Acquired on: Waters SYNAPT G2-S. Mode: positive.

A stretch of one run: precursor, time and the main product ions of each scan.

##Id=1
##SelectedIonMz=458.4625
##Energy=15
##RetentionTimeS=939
ProductMz  RelativeIntensity
58.065  6
95.077  7
111.080  7
111.892  6
143.082  5
170.093  6
189.088  5
212.233  25
213.237  8
225.005  8
234.111  6
255.059  6
268.897  5
326.999  7
328.864  7
341.175  5
346.896  8
349.682  5
366.404  66
367.404  7
446.525  7
458.466  100
//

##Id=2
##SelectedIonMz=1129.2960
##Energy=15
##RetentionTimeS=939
ProductMz  RelativeIntensity
73.044  9
147.062  9
207.027  15
208.030  12
221.080  52
222.080  16
266.992  11
281.045  67
282.047  31
296.102  9
341.010  48
342.010  16
355.063  100
356.063  47
357.060  19
415.025  14
429.080  52
430.079  43
431.069  8
431.079  12
504.097  11
1129.299  48
//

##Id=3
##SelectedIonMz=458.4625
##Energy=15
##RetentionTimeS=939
ProductMz  RelativeIntensity
58.066  6
107.083  11
131.084  7
147.063  8
196.098  8
198.216  11
212.234  50
213.237  14
233.139  6
245.092  16
281.114  6
295.107  6
324.147  11
330.068  23
341.165  7
366.404  100
367.052  6
367.404  24
368.411  7
377.196  6
414.184  7
458.461  77
//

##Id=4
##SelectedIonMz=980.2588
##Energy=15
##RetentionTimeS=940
ProductMz  RelativeIntensity
147.063  19
207.029  29
221.080  54
222.079  7
266.995  15
281.046  100
282.047  25
283.044  9
326.958  12
341.012  71
342.012  21
343.011  10
355.063  61
356.064  19
357.060  14
415.029  27
429.081  58
430.079  22
431.079  12
503.097  25
504.100  14
980.257  53
//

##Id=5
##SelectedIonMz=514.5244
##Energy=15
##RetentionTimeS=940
ProductMz  RelativeIntensity
66.880  3
91.054  2
130.066  3
199.079  8
227.255  3
240.266  19
241.266  4
244.111  3
255.282  3
261.878  3
422.464  58
423.177  3
423.466  22
423.477  5
444.135  4
514.524  100
//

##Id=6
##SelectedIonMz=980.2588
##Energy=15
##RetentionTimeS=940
ProductMz  RelativeIntensity
73.046  11
147.063  19
207.029  25
221.080  47
222.080  12
266.993  11
281.045  100
282.047  25
283.042  10
341.011  53
342.013  13
343.008  7
355.063  51
356.063  16
357.060  10
415.027  15
429.079  48
430.080  22
431.077  12
503.095  25
504.097  9
980.257  40
//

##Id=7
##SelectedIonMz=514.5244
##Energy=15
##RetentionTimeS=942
ProductMz  RelativeIntensity
158.099  6
173.022  2
240.264  17
241.267  6
345.128  2
402.112  2
422.462  53
423.468  14
424.472  3
514.526  100
//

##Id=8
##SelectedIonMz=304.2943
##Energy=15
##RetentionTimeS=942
ProductMz  RelativeIntensity
71.028  3
74.103  4
91.053  45
112.045  7
138.088  3
154.084  4
160.127  4
178.964  3
184.175  3
200.052  3
212.234  74
213.236  17
223.988  6
253.236  4
263.905  5
264.816  3
288.120  4
299.152  4
304.294  100
//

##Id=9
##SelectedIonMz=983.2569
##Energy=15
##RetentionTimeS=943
ProductMz  RelativeIntensity
147.062  20
207.030  41
209.027  16
221.080  72
222.081  33
223.078  27
281.045  100
282.046  48
283.043  43
326.961  14
341.010  56
342.011  40
343.009  54
344.008  14
355.064  55
356.064  42
357.059  28
429.081  42
430.079  25
431.081  34
505.094  23
983.257  95
//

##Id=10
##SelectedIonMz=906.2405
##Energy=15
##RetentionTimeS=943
ProductMz  RelativeIntensity
147.063  15
207.027  30
221.079  39
221.085  21
222.081  12
266.993  27
281.046  53
282.045  17
326.958  10
341.012  79
342.010  18
342.018  10
343.006  9
355.063  100
356.062  30
357.059  13
400.976  11
415.030  13
429.081  88
430.081  39
431.076  19
906.240  43
//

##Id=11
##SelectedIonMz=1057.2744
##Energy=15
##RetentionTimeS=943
ProductMz  RelativeIntensity
147.063  16
207.030  27
221.080  49
266.995  14
281.046  66
282.046  49
283.044  25
341.013  43
342.012  24
343.006  32
355.063  97
356.064  66
357.053  11
357.061  45
358.060  21
415.028  21
416.030  13
429.078  26
430.079  26
431.077  14
505.095  13
1057.274  100
//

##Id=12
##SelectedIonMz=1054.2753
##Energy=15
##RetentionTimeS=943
ProductMz  RelativeIntensity
73.046  5
147.063  12
207.029  17
221.080  49
222.081  9
266.994  12
281.046  77
282.048  11
283.044  10
295.098  7
326.961  7
341.011  33
342.012  9
355.063  100
356.063  29
357.061  13
415.029  16
429.080  36
430.081  12
431.077  9
503.099  14
1054.276  48
//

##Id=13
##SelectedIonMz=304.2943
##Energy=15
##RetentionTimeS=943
ProductMz  RelativeIntensity
91.053  60
92.056  5
105.071  5
124.901  25
155.085  5
160.075  6
192.980  5
212.233  95
213.240  20
250.963  4
304.294  100
//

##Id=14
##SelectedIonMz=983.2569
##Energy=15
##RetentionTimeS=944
ProductMz  RelativeIntensity
73.046  14
147.062  16
207.027  24
221.081  62
222.081  34
281.046  100
282.043  32
282.049  16
283.042  34
283.048  23
341.012  63
342.013  37
343.009  31
355.062  50
356.063  36
357.061  40
429.081  27
430.081  25
431.078  30
503.094  18
505.098  22
983.257  91
//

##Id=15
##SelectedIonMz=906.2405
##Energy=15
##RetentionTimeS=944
ProductMz  RelativeIntensity
73.046  15
147.062  20
207.029  27
221.080  61
222.083  13
266.994  23
267.995  7
281.046  65
282.046  22
283.045  12
326.958  11
341.011  96
342.012  25
343.010  19
355.062  100
356.064  42
357.059  17
400.978  12
429.081  96
430.080  30
431.076  24
906.242  52
//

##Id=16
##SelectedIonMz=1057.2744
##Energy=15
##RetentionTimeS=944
ProductMz  RelativeIntensity
73.046  16
207.028  41
221.079  86
222.082  30
223.076  19
266.994  22
281.045  100
282.046  57
283.041  29
341.010  33
342.012  19
343.009  33
355.063  98
356.064  63
357.056  25
357.064  37
358.065  22
429.080  35
430.083  29
431.085  16
1057.264  47
1057.285  57
//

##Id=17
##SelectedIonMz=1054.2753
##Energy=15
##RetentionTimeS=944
ProductMz  RelativeIntensity
73.046  7
207.029  21
221.081  62
222.081  10
266.993  14
281.046  91
282.045  18
283.045  9
341.012  36
342.011  8
355.063  100
356.063  35
357.061  20
400.973  7
415.029  17
416.029  9
429.080  42
430.081  17
431.076  7
503.098  18
504.101  11
1054.275  52
//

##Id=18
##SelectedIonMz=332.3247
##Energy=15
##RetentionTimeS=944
ProductMz  RelativeIntensity
91.053  22
136.078  4
240.264  64
241.262  3
241.268  12
332.326  100
//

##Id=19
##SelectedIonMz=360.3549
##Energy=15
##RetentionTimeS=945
ProductMz  RelativeIntensity
91.052  9
92.054  2
148.998  4
213.054  2
268.295  52
269.295  4
269.302  4
297.276  4
301.904  2
338.154  2
360.355  100
//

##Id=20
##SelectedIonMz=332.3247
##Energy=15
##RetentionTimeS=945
ProductMz  RelativeIntensity
91.053  25
92.056  3
240.264  59
241.267  8
332.326  100
//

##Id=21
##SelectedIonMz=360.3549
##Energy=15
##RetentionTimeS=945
ProductMz  RelativeIntensity
91.052  19
199.058  3
268.294  48
269.296  11
360.357  100
//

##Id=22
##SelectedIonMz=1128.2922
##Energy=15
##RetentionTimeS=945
ProductMz  RelativeIntensity
147.062  11
207.028  20
221.081  65
266.994  14
281.046  67
282.044  15
341.011  42
342.011  9
355.062  100
356.063  34
357.061  10
415.030  14
429.080  52
430.079  16
503.099  12
981.262  18
982.257  11
1054.279  15
1055.272  22
1056.275  17
1057.275  14
1128.292  43
//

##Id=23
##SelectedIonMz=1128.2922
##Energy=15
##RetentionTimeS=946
ProductMz  RelativeIntensity
207.028  29
221.081  40
222.083  10
266.994  10
281.046  61
282.046  18
283.044  9
341.010  39
342.010  8
343.012  7
355.062  100
356.063  23
357.063  9
400.974  7
415.029  12
416.031  6
429.080  66
430.082  19
431.081  8
503.096  16
504.096  7
1128.294  60
//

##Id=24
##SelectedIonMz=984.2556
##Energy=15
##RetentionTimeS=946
ProductMz  RelativeIntensity
147.064  41
207.031  36
221.079  59
281.046  83
282.046  65
283.043  87
341.013  45
342.010  29
343.009  63
355.061  48
356.064  27
357.060  43
430.079  59
431.080  67
432.080  30
505.097  28
980.262  74
981.245  31
981.263  41
982.258  33
984.251  100
984.267  49
//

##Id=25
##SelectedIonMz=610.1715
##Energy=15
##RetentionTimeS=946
ProductMz  RelativeIntensity
147.061  9
169.825  47
207.027  8
221.074  12
221.082  19
265.017  9
266.987  20
266.995  57
267.994  15
281.045  32
281.051  8
283.035  6
341.010  7
355.063  100
356.064  42
357.069  12
402.097  9
427.798  9
513.139  7
592.586  6
596.189  12
610.168  10
//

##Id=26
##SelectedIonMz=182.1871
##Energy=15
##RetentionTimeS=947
ProductMz  RelativeIntensity
93.069  6
100.107  7
126.054  8
150.032  7
154.085  14
176.053  100
//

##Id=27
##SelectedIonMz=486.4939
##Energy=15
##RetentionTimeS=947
ProductMz  RelativeIntensity
91.054  7
161.058  5
173.055  4
212.229  5
212.236  17
213.237  4
214.117  4
230.108  4
241.269  6
242.117  8
247.039  18
262.134  4
278.139  5
290.128  5
292.286  5
394.430  33
395.445  5
399.024  5
407.173  8
426.172  4
473.177  4
486.495  100
//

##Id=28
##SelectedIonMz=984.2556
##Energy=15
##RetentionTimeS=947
ProductMz  RelativeIntensity
147.064  24
207.028  35
209.026  17
221.081  47
222.080  19
223.079  32
266.993  27
281.046  64
282.040  17
282.046  47
283.042  60
341.012  29
342.006  18
343.008  50
355.064  50
356.062  25
357.062  23
429.081  36
430.077  24
431.083  38
504.101  17
984.257  100
//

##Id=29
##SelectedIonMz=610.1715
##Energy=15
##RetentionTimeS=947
ProductMz  RelativeIntensity
73.046  26
147.064  16
207.031  46
221.080  15
266.995  82
267.991  20
267.999  15
281.043  64
282.046  27
283.257  17
300.210  28
313.911  19
326.958  36
355.059  100
355.067  75
356.061  35
356.072  54
400.970  19
415.029  21
513.193  15
531.885  15
593.134  19
//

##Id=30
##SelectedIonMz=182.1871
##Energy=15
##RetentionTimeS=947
ProductMz  RelativeIntensity
106.063  100
110.069  31
131.072  51
147.010  23
155.083  58
167.046  50
168.100  25
//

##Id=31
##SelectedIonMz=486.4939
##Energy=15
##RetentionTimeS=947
ProductMz  RelativeIntensity
119.083  7
143.083  5
152.162  5
159.072  7
173.097  8
187.106  6
201.085  12
212.236  13
216.096  12
240.265  25
240.270  7
271.928  6
291.081  7
331.321  5
386.296  7
394.433  72
395.437  59
395.942  10
400.133  12
405.136  7
451.173  5
486.492  100
//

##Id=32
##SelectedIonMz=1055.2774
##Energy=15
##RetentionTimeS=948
ProductMz  RelativeIntensity
73.046  8
147.063  18
207.029  27
221.080  56
222.082  16
266.995  19
281.046  90
282.047  26
283.044  13
341.012  40
342.012  13
343.008  11
355.063  100
356.064  38
357.059  19
415.028  13
416.032  8
429.080  29
430.084  15
431.077  8
503.097  15
1055.274  64
//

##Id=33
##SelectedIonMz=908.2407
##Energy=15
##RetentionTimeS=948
ProductMz  RelativeIntensity
73.046  11
147.064  29
207.028  23
221.079  57
222.080  17
223.076  18
266.993  40
281.045  73
282.046  39
282.054  10
341.012  55
342.013  42
343.003  17
344.009  11
355.061  92
356.063  59
357.060  39
429.080  62
430.083  36
431.080  34
432.076  21
908.239  100
//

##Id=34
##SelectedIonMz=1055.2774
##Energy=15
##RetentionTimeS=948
ProductMz  RelativeIntensity
67.913  8
147.063  12
207.029  16
221.080  54
222.081  17
266.990  7
281.045  90
282.046  26
283.042  11
341.012  39
342.012  15
343.008  10
355.063  100
356.064  40
357.060  20
415.028  9
416.029  8
429.080  33
430.081  15
431.079  11
503.097  14
1055.276  55
//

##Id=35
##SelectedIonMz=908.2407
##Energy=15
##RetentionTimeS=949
ProductMz  RelativeIntensity
92.130  27
147.063  31
207.028  46
208.030  13
221.080  65
222.083  16
266.995  41
267.997  16
281.047  57
282.046  64
341.011  100
342.010  59
343.006  28
355.064  83
356.063  55
357.056  23
429.081  79
430.083  52
431.074  24
431.085  22
432.074  24
908.238  90
//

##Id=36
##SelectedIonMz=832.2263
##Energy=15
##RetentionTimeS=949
ProductMz  RelativeIntensity
73.045  13
147.063  22
207.029  15
221.081  39
222.083  9
266.993  28
267.992  9
268.993  8
281.045  72
282.044  14
283.042  11
283.048  7
326.958  11
341.008  27
342.010  14
355.062  100
356.062  34
357.060  9
415.027  13
429.076  7
503.098  9
832.220  42
//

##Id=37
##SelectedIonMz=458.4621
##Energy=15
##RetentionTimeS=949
ProductMz  RelativeIntensity
79.974  7
80.914  11
91.053  8
104.975  9
115.114  4
140.887  4
194.233  5
196.139  5
198.220  5
212.236  21
213.236  18
242.958  5
258.978  7
278.127  10
320.662  5
342.011  4
342.403  4
366.403  57
367.405  6
370.971  7
405.757  5
458.461  100
//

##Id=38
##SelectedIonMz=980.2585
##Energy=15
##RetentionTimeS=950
ProductMz  RelativeIntensity
147.063  14
207.028  23
221.080  53
222.080  8
266.994  12
281.046  100
282.047  23
283.043  13
326.961  10
341.010  51
342.010  14
343.008  12
355.062  50
356.063  23
357.060  10
415.027  17
429.080  52
430.079  20
431.079  14
503.098  26
504.098  9
980.260  39
//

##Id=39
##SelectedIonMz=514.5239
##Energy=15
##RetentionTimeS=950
ProductMz  RelativeIntensity
91.053  3
92.057  3
212.230  3
240.264  38
241.270  4
242.274  7
316.904  2
323.063  3
342.698  3
359.345  2
371.003  2
384.074  3
403.657  3
404.157  3
422.461  36
423.400  2
423.458  5
423.468  9
424.469  4
440.114  2
480.171  4
514.525  100
//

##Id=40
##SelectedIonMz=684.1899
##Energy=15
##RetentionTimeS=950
ProductMz  RelativeIntensity
73.046  17
147.061  8
207.029  41
208.034  8
221.080  34
222.080  8
266.993  25
267.996  13
281.039  10
282.053  8
324.981  9
341.012  100
342.011  53
343.007  13
355.058  23
355.068  13
429.079  32
429.093  10
430.084  26
431.078  13
634.737  9
684.191  30
//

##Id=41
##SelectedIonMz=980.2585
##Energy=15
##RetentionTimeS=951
ProductMz  RelativeIntensity
147.063  17
207.029  23
221.081  55
222.080  14
266.995  12
281.047  100
282.046  18
282.053  9
326.958  8
341.011  61
342.012  18
343.010  8
355.063  57
356.062  24
357.061  10
415.029  14
429.080  58
430.082  24
431.078  12
503.096  28
504.101  11
980.257  50
//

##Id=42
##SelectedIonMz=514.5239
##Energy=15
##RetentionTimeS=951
ProductMz  RelativeIntensity
193.083  3
224.027  3
226.250  5
240.261  6
240.268  6
241.265  4
284.129  3
294.736  3
347.151  3
417.455  3
422.465  63
423.466  17
424.471  3
425.482  3
475.177  3
514.524  100
//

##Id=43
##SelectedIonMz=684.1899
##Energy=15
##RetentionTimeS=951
ProductMz  RelativeIntensity
73.044  11
147.062  10
207.028  25
208.031  5
221.080  49
225.036  8
266.993  28
281.049  14
324.978  6
341.010  100
342.010  20
343.007  12
343.014  9
355.064  36
356.065  15
360.024  9
400.970  10
429.081  80
430.080  26
431.080  32
432.082  7
684.192  30
//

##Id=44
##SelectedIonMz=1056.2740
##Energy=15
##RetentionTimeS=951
ProductMz  RelativeIntensity
73.046  14
147.063  18
207.029  24
221.080  55
222.082  18
266.993  16
281.046  84
282.046  32
283.043  20
341.011  32
342.012  19
343.010  14
355.064  100
356.063  51
357.062  41
358.060  11
415.029  16
429.080  35
430.080  22
431.076  12
505.095  12
1056.275  89
//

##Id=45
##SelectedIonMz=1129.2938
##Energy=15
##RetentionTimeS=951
ProductMz  RelativeIntensity
147.063  9
207.029  29
208.030  10
221.080  71
222.081  14
266.993  19
281.046  73
282.047  22
283.045  8
341.012  55
342.011  16
343.009  7
355.063  100
356.064  38
357.061  19
415.029  10
429.081  66
430.080  30
431.078  15
503.101  14
504.097  7
1129.295  70
//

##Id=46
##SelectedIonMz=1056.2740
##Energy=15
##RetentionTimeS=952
ProductMz  RelativeIntensity
147.064  19
207.028  28
221.081  65
222.083  21
266.994  16
281.046  88
282.046  37
283.044  16
341.010  29
342.009  18
343.004  10
355.063  100
356.063  60
357.060  39
415.027  11
429.072  11
429.080  25
430.082  21
503.098  13
504.095  10
505.100  10
1056.278  76
//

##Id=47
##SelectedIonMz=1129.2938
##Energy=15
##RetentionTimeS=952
ProductMz  RelativeIntensity
147.062  17
207.028  24
221.080  73
222.080  9
223.077  11
266.995  14
281.045  69
282.046  24
283.043  10
341.012  52
342.011  19
343.008  8
355.063  100
356.062  47
357.061  20
358.058  9
415.029  12
429.079  67
430.082  40
431.080  22
503.101  11
1129.291  73
//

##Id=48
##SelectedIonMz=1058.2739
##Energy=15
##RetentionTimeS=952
ProductMz  RelativeIntensity
207.028  36
221.080  87
222.083  28
223.077  33
281.042  32
281.048  43
282.046  45
283.043  57
341.012  30
342.013  24
343.008  42
355.062  84
356.063  73
357.062  87
358.064  46
417.029  22
429.080  25
431.077  30
1054.279  22
1055.266  26
1056.268  49
1058.268  100
//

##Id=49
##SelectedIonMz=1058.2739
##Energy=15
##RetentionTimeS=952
ProductMz  RelativeIntensity
73.046  21
147.063  17
207.028  18
221.080  54
222.080  18
223.077  9
281.045  66
282.047  40
283.043  51
341.009  20
342.012  28
343.008  24
355.064  74
356.063  49
357.060  49
358.060  10
415.028  9
417.028  11
430.079  23
431.074  17
1056.275  9
1058.269  100
//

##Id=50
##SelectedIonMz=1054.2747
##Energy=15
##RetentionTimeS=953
ProductMz  RelativeIntensity
73.046  9
147.063  13
207.029  32
221.080  49
222.082  8
266.993  18
281.046  96
282.047  21
295.098  8
341.012  34
342.013  10
343.007  5
355.063  100
356.064  28
357.062  10
415.028  18
416.029  7
429.080  33
430.082  13
431.077  6
503.096  12
1054.275  59
//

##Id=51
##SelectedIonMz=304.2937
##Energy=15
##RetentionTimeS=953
ProductMz  RelativeIntensity
91.053  28
196.035  3
212.232  55
213.234  9
265.014  3
266.992  7
304.293  100
//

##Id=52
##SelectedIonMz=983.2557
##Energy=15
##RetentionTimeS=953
ProductMz  RelativeIntensity
73.045  14
207.027  46
221.082  54
222.082  19
281.045  100
282.041  17
282.049  19
283.042  23
341.010  48
342.010  35
343.010  41
355.064  47
356.063  31
357.062  29
415.030  16
429.082  39
430.078  27
431.078  38
503.094  23
504.099  23
505.098  17
983.254  88
//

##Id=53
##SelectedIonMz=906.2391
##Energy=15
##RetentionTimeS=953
ProductMz  RelativeIntensity
73.047  6
147.063  21
207.027  19
207.032  18
221.081  83
222.080  21
223.077  6
266.996  15
281.045  67
282.045  19
326.959  12
341.012  65
342.010  33
343.010  6
355.063  100
356.062  32
357.064  18
400.978  9
429.080  76
430.080  44
431.077  16
906.243  42
//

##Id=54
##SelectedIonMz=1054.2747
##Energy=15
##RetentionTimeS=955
ProductMz  RelativeIntensity
73.045  7
147.063  15
207.030  18
221.081  53
222.082  8
266.994  15
281.046  69
282.047  18
326.962  7
341.011  42
342.012  11
343.011  5
355.063  100
356.065  30
357.061  16
415.029  16
429.081  30
430.081  12
431.077  9
503.098  15
504.096  9
1054.274  50
//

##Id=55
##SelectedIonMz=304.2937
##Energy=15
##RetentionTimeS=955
ProductMz  RelativeIntensity
58.063  7
91.053  31
92.054  8
120.088  3
131.081  3
132.077  4
134.055  4
183.091  4
189.964  8
198.921  5
207.112  4
212.234  80
213.234  6
213.240  5
250.964  4
277.175  4
289.227  9
289.841  6
302.077  4
304.294  100
//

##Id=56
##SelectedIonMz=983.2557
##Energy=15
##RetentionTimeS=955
ProductMz  RelativeIntensity
147.063  33
207.028  31
221.080  88
222.079  19
223.078  20
281.045  100
282.046  71
283.043  42
341.012  70
342.012  27
343.011  47
355.060  30
355.066  28
356.062  27
357.062  37
429.079  58
430.078  32
431.079  50
503.096  16
504.099  17
505.098  17
983.255  90
//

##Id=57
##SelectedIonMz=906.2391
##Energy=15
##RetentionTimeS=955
ProductMz  RelativeIntensity
73.046  18
147.064  10
207.029  24
208.029  9
221.081  54
266.996  25
281.046  44
282.047  13
295.097  10
341.012  100
342.010  28
355.063  97
356.065  36
357.063  10
400.978  9
416.027  9
429.081  82
430.079  23
431.075  15
431.093  9
503.102  10
906.244  45
//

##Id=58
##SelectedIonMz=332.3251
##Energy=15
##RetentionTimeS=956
ProductMz  RelativeIntensity
91.053  24
240.264  55
241.266  11
332.325  100
//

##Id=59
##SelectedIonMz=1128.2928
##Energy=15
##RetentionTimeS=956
ProductMz  RelativeIntensity
73.046  6
147.063  12
207.029  19
221.080  58
222.080  12
266.995  8
281.046  53
282.046  17
295.098  10
341.011  46
342.013  19
355.063  100
356.065  34
357.062  13
369.113  6
400.978  8
415.030  11
429.080  66
430.082  19
503.094  12
504.096  6
1128.293  57
//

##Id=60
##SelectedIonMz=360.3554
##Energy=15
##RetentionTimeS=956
ProductMz  RelativeIntensity
91.053  16
92.056  3
150.094  4
268.294  55
269.298  6
360.356  100
//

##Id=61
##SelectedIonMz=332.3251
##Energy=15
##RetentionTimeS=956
ProductMz  RelativeIntensity
91.053  21
240.264  49
241.268  8
332.326  100
//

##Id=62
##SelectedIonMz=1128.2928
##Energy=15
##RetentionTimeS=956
ProductMz  RelativeIntensity
147.064  16
207.029  32
221.081  64
222.080  11
266.994  14
281.046  53
282.046  19
283.041  5
295.098  9
341.012  52
342.011  12
355.064  100
356.064  26
357.061  15
400.975  7
415.029  10
429.080  66
430.080  25
431.079  13
503.102  7
1128.293  50
//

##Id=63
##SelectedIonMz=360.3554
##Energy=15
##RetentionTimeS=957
ProductMz  RelativeIntensity
91.052  14
144.084  2
176.826  2
180.991  1
181.086  2
196.091  3
210.095  2
268.293  36
269.295  4
269.302  2
327.959  3
328.958  3
342.205  2
355.364  2
360.356  100
//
